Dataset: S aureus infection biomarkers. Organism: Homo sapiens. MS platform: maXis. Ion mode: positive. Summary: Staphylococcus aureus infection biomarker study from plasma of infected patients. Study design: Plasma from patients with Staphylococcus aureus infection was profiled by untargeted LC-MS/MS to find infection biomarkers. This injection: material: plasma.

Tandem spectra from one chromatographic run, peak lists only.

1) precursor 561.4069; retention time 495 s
TALL (20-100%)	561.409
MEDIUM (5-20%)	184.072, 339.253
SHORT (0-5%)	559.114, 147.099, 558.382, 543.395, 544.401, 559.399, 559.513, 506.355, 169.044, 310.288, 337.229, 213.074, 225.040, 160.059, 179.101, 291.963, 285.222, 493.238

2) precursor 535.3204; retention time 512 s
TALL (20-100%)	535.317, 104.107, 184.070
MEDIUM (5-20%)	479.263, 282.277, 124.999, 363.166, 181.085, 339.252
SHORT (0-5%)	223.062, 103.073, 195.065, 249.215, 209.082, 307.104, 179.069, 533.376, 279.125, 279.158, 133.079, 205.197, 210.084

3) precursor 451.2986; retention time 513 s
TALL (20-100%)	451.299
MEDIUM (5-20%)	339.171, 184.073
SHORT (0-5%)	95.083, 415.356, 199.030, 396.241, 161.128, 340.185, 173.131, 123.114, 221.158, 185.131, 187.147, 186.949, 332.280, 449.284, 93.075, 265.214, 337.168, 279.227, 175.068

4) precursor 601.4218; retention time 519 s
TALL (20-100%)	601.426
MEDIUM (5-20%)	184.072, 147.104, 199.025, 139.076, 191.121, 341.307, 107.089, 213.108, 173.082, 101.055, 89.042, 151.108, 349.105, 387.234

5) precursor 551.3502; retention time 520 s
TALL (20-100%)	551.350, 283.261
MEDIUM (5-20%)	549.334, 165.089, 284.265, 495.292
SHORT (0-5%)	280.160, 496.295, 493.262, 131.089, 497.290, 166.095, 439.228, 225.045, 494.284, 201.006, 421.220, 549.419, 297.275, 205.120, 262.250, 185.007

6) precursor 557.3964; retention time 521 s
TALL (20-100%)	557.398
MEDIUM (5-20%)	135.116, 241.068, 132.065, 344.317, 163.066, 261.184, 277.211
SHORT (0-5%)	143.081, 281.132, 175.140

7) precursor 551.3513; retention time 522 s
TALL (20-100%)	551.352
MEDIUM (5-20%)	549.331, 165.089, 495.292
SHORT (0-5%)	283.257, 496.301, 376.389, 166.089, 184.078, 493.267, 439.225, 494.287, 203.010, 205.115, 158.088, 155.009, 278.217, 201.083, 284.265, 395.389, 437.209, 285.000

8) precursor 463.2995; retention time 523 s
TALL (20-100%)	463.300, 351.176
SHORT (0-5%)	352.176, 283.263, 145.095

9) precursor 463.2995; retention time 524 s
TALL (20-100%)	463.299, 351.179
MEDIUM (5-20%)	352.185, 283.265
SHORT (0-5%)	184.072, 194.125, 250.257, 131.089, 407.243

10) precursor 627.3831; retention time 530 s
TALL (20-100%)	627.383
MEDIUM (5-20%)	625.367, 571.312
SHORT (0-5%)	624.032, 285.007, 355.072, 283.267, 299.059, 569.304, 221.082, 223.059, 225.041, 184.078, 295.078, 371.111, 277.139, 133.086, 191.132, 497.247, 359.022, 249.073, 276.056

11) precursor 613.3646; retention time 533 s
TALL (20-100%)	264.265, 613.363, 138.053
MEDIUM (5-20%)	204.083, 252.267, 265.270, 520.504, 168.063, 282.274, 337.230, 144.065, 186.074, 126.053, 283.278, 285.009, 335.218
SHORT (0-5%)	123.116, 559.462, 521.513, 391.348, 502.489, 295.218

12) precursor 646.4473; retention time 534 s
TALL (20-100%)	184.071, 277.140, 203.068, 221.079, 305.137
MEDIUM (5-20%)	379.206, 351.215, 278.141, 175.075, 249.074, 249.146, 323.146, 295.077, 231.061, 380.215, 267.082, 425.288
SHORT (0-5%)	313.087, 204.073, 185.076, 293.065, 179.032

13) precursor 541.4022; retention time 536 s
TALL (20-100%)	541.401
MEDIUM (5-20%)	184.072
SHORT (0-5%)	538.487, 539.474, 283.278, 538.610, 283.256

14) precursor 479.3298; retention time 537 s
TALL (20-100%)	479.332
MEDIUM (5-20%)	367.203, 149.096, 369.224, 423.230, 124.080

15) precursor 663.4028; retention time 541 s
TALL (20-100%)	663.403
MEDIUM (5-20%)	607.343
SHORT (0-5%)	184.072, 608.337, 133.083, 309.112, 253.125, 143.107, 281.114, 551.300, 309.083, 383.178, 533.273, 327.123, 299.056, 173.090, 283.257, 336.142, 609.519, 291.097, 191.128, 147.035

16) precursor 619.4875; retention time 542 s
TALL (20-100%)	540.003, 619.484, 339.247, 477.984, 558.013, 475.992, 455.985, 393.968, 617.472
MEDIUM (5-20%)	337.231, 413.972, 415.967, 340.250, 541.006, 351.958, 331.951, 291.938, 457.980, 283.259, 289.946, 329.951
SHORT (0-5%)	287.950

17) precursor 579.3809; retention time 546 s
TALL (20-100%)	579.384
MEDIUM (5-20%)	467.260, 577.364
SHORT (0-5%)	468.258, 283.263, 523.324, 297.279, 465.249, 524.324, 469.273, 466.243, 393.184, 391.356, 561.480, 249.115, 523.174, 221.229, 411.195, 241.071, 126.097, 109.100, 176.154

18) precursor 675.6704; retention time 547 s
TALL (20-100%)	338.341, 184.071, 321.314, 339.344, 303.302
MEDIUM (5-20%)	322.318, 149.130, 135.116, 121.100, 111.115, 114.089, 142.121, 128.105, 163.147, 198.184
SHORT (0-5%)	673.481, 226.214, 100.074, 304.308, 268.262, 97.098, 254.246

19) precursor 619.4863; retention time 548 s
TALL (20-100%)	339.246, 619.485, 540.003, 477.986
MEDIUM (5-20%)	340.250, 455.983, 558.013, 393.967, 475.987, 413.973, 337.233, 331.952, 415.971, 617.468, 241.071, 541.007, 195.066, 457.978, 197.079
SHORT (0-5%)	223.062, 351.954, 289.937

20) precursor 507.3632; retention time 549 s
TALL (20-100%)	176.105, 194.115, 138.054
MEDIUM (5-20%)	507.362, 177.109, 120.043, 195.120
SHORT (0-5%)	313.268, 250.144, 505.334, 94.067

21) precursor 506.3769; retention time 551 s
TALL (20-100%)	176.105
MEDIUM (5-20%)	194.115, 177.109, 120.043
SHORT (0-5%)	138.052, 250.140, 195.118

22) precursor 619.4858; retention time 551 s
TALL (20-100%)	619.484, 339.247, 540.002, 477.984, 340.253
MEDIUM (5-20%)	558.014, 475.991, 455.980, 413.971, 393.965, 415.969, 351.957, 331.949, 617.466, 337.227, 541.006, 457.980
SHORT (0-5%)	290.925, 338.229, 329.955, 411.973, 373.961

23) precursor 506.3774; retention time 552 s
TALL (20-100%)	176.105
MEDIUM (5-20%)	177.109, 194.116, 120.042
SHORT (0-5%)	138.051, 313.273, 250.137, 194.085, 314.266

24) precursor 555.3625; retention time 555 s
TALL (20-100%)	555.362
MEDIUM (5-20%)	443.237, 221.043, 553.341, 271.151
SHORT (0-5%)	282.275, 95.086, 149.061, 151.108, 501.460, 441.213, 536.462

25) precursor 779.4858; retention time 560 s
TALL (20-100%)	779.486, 184.072
MEDIUM (5-20%)	777.469, 723.423
SHORT (0-5%)	724.424, 299.056, 146.980, 597.481, 101.059, 133.084, 185.073, 283.259, 301.054, 300.064, 599.495, 721.396, 86.096

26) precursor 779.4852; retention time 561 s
TALL (20-100%)	779.487, 184.072
MEDIUM (5-20%)	777.473, 723.421
SHORT (0-5%)	146.982, 299.061, 597.482, 724.431, 361.273, 185.072, 147.046, 133.081, 575.497, 721.428, 599.494, 723.501, 777.385, 177.112, 186.075, 649.350

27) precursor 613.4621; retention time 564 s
TALL (20-100%)	613.459
MEDIUM (5-20%)	282.277, 310.314, 283.280, 611.437, 299.053
SHORT (0-5%)	281.288, 299.308, 311.285, 309.314, 311.313, 95.085, 329.192, 342.196, 243.120

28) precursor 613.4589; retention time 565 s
TALL (20-100%)	613.459, 310.305, 282.277
MEDIUM (5-20%)	283.280, 299.300, 611.465, 611.427, 327.337, 281.291, 566.562, 299.280, 133.084, 299.059
SHORT (0-5%)	269.227

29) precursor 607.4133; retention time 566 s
TALL (20-100%)	607.416
MEDIUM (5-20%)	605.397, 282.273, 495.286, 496.292, 310.310, 327.335, 311.291, 325.303, 551.362, 421.226
SHORT (0-5%)	184.070, 493.280, 299.057, 189.093, 309.315, 549.338

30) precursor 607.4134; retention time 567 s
TALL (20-100%)	607.409
MEDIUM (5-20%)	282.273, 495.291, 605.400, 496.301, 310.302, 184.074, 300.059, 493.273, 311.303, 327.334
SHORT (0-5%)	605.489, 249.130, 299.295, 283.266, 281.299

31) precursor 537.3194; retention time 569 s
TALL (20-100%)	253.040, 365.162, 309.104, 282.275
MEDIUM (5-20%)	281.292, 366.169, 283.279, 421.217, 310.105, 499.270, 299.300, 254.041, 363.175, 251.049, 535.383, 264.262, 497.279, 430.371, 297.119
SHORT (0-5%)	311.286, 104.110, 313.116

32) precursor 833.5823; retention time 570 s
TALL (20-100%)	184.072
MEDIUM (5-20%)	649.513, 146.980, 773.510, 650.515, 833.583
SHORT (0-5%)	299.059, 185.074, 774.509, 627.522, 147.046, 133.086, 651.529

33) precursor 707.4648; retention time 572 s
TALL (20-100%)	707.465
MEDIUM (5-20%)	705.445, 299.057, 595.343, 184.070
SHORT (0-5%)	355.066, 521.267, 596.341, 651.414, 593.319, 652.405, 300.064, 147.046, 311.290, 283.267, 281.052, 301.059, 595.272, 133.087, 423.177, 649.385, 359.034

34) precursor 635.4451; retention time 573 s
TALL (20-100%)	635.445
MEDIUM (5-20%)	633.433, 299.059, 579.396, 283.258
SHORT (0-5%)	300.057, 147.099, 633.491, 153.056, 212.127, 251.056, 301.047

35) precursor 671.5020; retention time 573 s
TALL (20-100%)	184.071, 671.501
MEDIUM (5-20%)	669.431, 299.061, 669.480
SHORT (0-5%)	283.257, 669.342, 300.059, 185.077, 173.119, 301.048, 557.307, 305.165

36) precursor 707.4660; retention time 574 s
TALL (20-100%)	707.465
MEDIUM (5-20%)	595.342, 705.449, 651.402
SHORT (0-5%)	596.344, 299.058, 184.073, 300.058, 521.272, 652.394, 539.268, 177.110, 147.046, 101.059, 283.257, 649.400, 311.283, 103.071, 595.262, 285.174, 356.072, 307.258

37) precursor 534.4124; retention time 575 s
TALL (20-100%)	176.105
MEDIUM (5-20%)	194.116, 177.108, 120.043
SHORT (0-5%)	250.140, 138.054, 282.281

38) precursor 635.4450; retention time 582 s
TALL (20-100%)	635.447
MEDIUM (5-20%)	633.429
SHORT (0-5%)	579.390, 299.061, 577.356, 505.321, 283.254, 299.250, 481.261, 580.376, 204.097

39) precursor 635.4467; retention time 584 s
TALL (20-100%)	635.443
MEDIUM (5-20%)	633.427, 579.387
SHORT (0-5%)	283.252, 577.364, 505.310, 580.394, 356.072, 299.060, 523.310, 461.266

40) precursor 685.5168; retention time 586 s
TALL (20-100%)	685.514
MEDIUM (5-20%)	299.059, 683.490, 683.446, 283.268, 285.015, 177.112, 357.057, 133.088, 283.246, 355.063, 89.056, 265.275
SHORT (0-5%)	303.028, 403.224, 539.313, 300.060

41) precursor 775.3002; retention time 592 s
TALL (20-100%)	184.072, 775.305
MEDIUM (5-20%)	355.065, 299.063, 185.078
SHORT (0-5%)	356.073, 300.063, 133.079, 284.270, 773.492, 737.458

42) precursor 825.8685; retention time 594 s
TALL (20-100%)	184.072, 825.876, 147.044, 355.065
MEDIUM (5-20%)	191.070, 299.063, 133.086, 525.279, 356.067, 145.070, 185.077, 148.049, 177.113, 823.632, 189.095, 297.273, 283.261, 823.524, 281.058, 357.070, 103.070
SHORT (0-5%)	285.003

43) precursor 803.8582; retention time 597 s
TALL (20-100%)	184.072, 299.058, 803.849, 355.068, 147.047, 356.072
MEDIUM (5-20%)	146.980, 145.065, 189.090, 185.071, 177.114, 144.077, 283.181, 283.260, 623.504, 287.001, 801.602, 167.053, 303.020, 165.092, 186.077, 722.553

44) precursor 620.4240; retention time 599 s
TALL (20-100%)	540.001, 558.012, 477.985, 620.426
MEDIUM (5-20%)	455.983, 393.971, 541.004, 475.989, 415.970, 351.957, 331.952, 413.975, 457.978, 451.351, 452.350, 353.955, 478.982, 269.933, 391.973
SHORT (0-5%)	333.948, 177.036, 289.938

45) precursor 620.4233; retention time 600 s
TALL (20-100%)	540.000, 477.987, 558.013
MEDIUM (5-20%)	393.965, 475.991, 331.952, 455.984, 620.420, 415.971, 413.974, 541.006, 351.956
SHORT (0-5%)	559.019, 478.980, 329.960, 287.943, 395.955, 353.955, 373.966, 291.927, 125.992, 411.982

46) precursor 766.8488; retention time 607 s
TALL (20-100%)	184.072, 763.526, 764.528, 355.063
MEDIUM (5-20%)	766.853, 283.260, 133.082, 185.077, 186.079, 359.030, 297.277, 299.054, 709.512, 357.070, 431.100, 177.113
SHORT (0-5%)	188.100, 300.066, 481.265, 707.455, 113.062, 708.508

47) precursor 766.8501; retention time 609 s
TALL (20-100%)	184.072, 764.527, 763.534, 283.263
MEDIUM (5-20%)	355.068, 185.075, 299.057, 285.005, 284.261, 239.236, 707.464, 297.278, 123.116, 764.609, 706.508, 161.116, 555.375
SHORT (0-5%)	763.436, 627.487, 125.000, 323.300, 627.529

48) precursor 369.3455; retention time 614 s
TALL (20-100%)	147.114, 161.130, 135.114, 133.099, 119.083, 109.100, 175.144, 105.068, 369.346, 149.130, 107.083, 215.176
MEDIUM (5-20%)	95.083, 201.160, 145.099, 173.131, 148.118, 121.098, 159.115, 187.144, 203.177, 189.161

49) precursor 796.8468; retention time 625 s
TALL (20-100%)	184.070
MEDIUM (5-20%)	355.072, 189.091, 429.095, 147.041, 195.050, 145.067, 360.027, 794.353, 357.068, 77.005, 312.291, 557.264
SHORT (0-5%)	299.059, 167.060, 332.280, 89.060

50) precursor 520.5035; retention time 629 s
TALL (20-100%)	264.264, 265.270, 282.273, 236.233
MEDIUM (5-20%)	252.265, 237.232, 298.343, 270.320, 253.265, 97.083, 283.282
SHORT (0-5%)	465.251

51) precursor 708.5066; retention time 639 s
TALL (20-100%)	495.263, 551.324, 607.386, 663.449, 552.328, 608.391, 496.266, 664.454
MEDIUM (5-20%)	439.199, 440.206, 609.389, 665.456, 639.490
SHORT (0-5%)	497.260, 553.340, 496.211, 640.476, 551.201, 383.139, 495.163, 147.043

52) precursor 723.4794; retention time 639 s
TALL (20-100%)	685.430, 551.325, 495.260, 607.387, 552.326, 663.450, 608.391, 686.434
MEDIUM (5-20%)	496.267, 664.453, 439.199, 609.390
SHORT (0-5%)	553.334, 497.270, 665.455, 551.238, 685.321

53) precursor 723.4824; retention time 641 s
TALL (20-100%)	685.430, 495.262, 551.325, 607.385, 663.449, 608.391, 552.327, 496.265, 686.433
MEDIUM (5-20%)	664.449, 439.199, 609.396
SHORT (0-5%)	497.267, 440.205, 665.454, 553.331, 383.137

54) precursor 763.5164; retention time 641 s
TALL (20-100%)	184.071, 101.069
MEDIUM (5-20%)	185.076
SHORT (0-5%)	98.066, 760.578, 355.065, 400.104, 231.005

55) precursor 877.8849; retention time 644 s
TALL (20-100%)	217.104, 147.045
MEDIUM (5-20%)	233.117, 236.087, 221.144, 284.270, 217.059

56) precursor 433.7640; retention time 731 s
TALL (20-100%)	184.072, 163.014, 124.999
MEDIUM (5-20%)	189.004, 157.015, 181.025, 174.988, 167.001, 211.023, 185.009, 205.016, 223.025, 191.001, 140.985, 203.023, 187.007, 264.266, 201.005, 177.019, 229.037, 185.076, 142.980

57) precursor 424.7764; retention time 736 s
TALL (20-100%)	343.193, 361.204, 163.015, 344.193, 184.074
MEDIUM (5-20%)	345.209, 125.002, 216.977, 181.022, 198.965, 256.001, 214.941, 341.233, 257.998, 228.035, 355.197, 262.257, 197.046, 180.951, 258.052, 136.997, 363.225

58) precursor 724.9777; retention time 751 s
TALL (20-100%)	701.959, 703.961, 683.952
MEDIUM (5-20%)	702.972, 681.949, 711.958, 582.006, 685.954, 663.948, 684.941, 622.027, 602.008, 712.964, 713.950
SHORT (0-5%)	704.969, 701.885, 540.011, 100.112, 724.985, 619.944, 637.969, 683.876
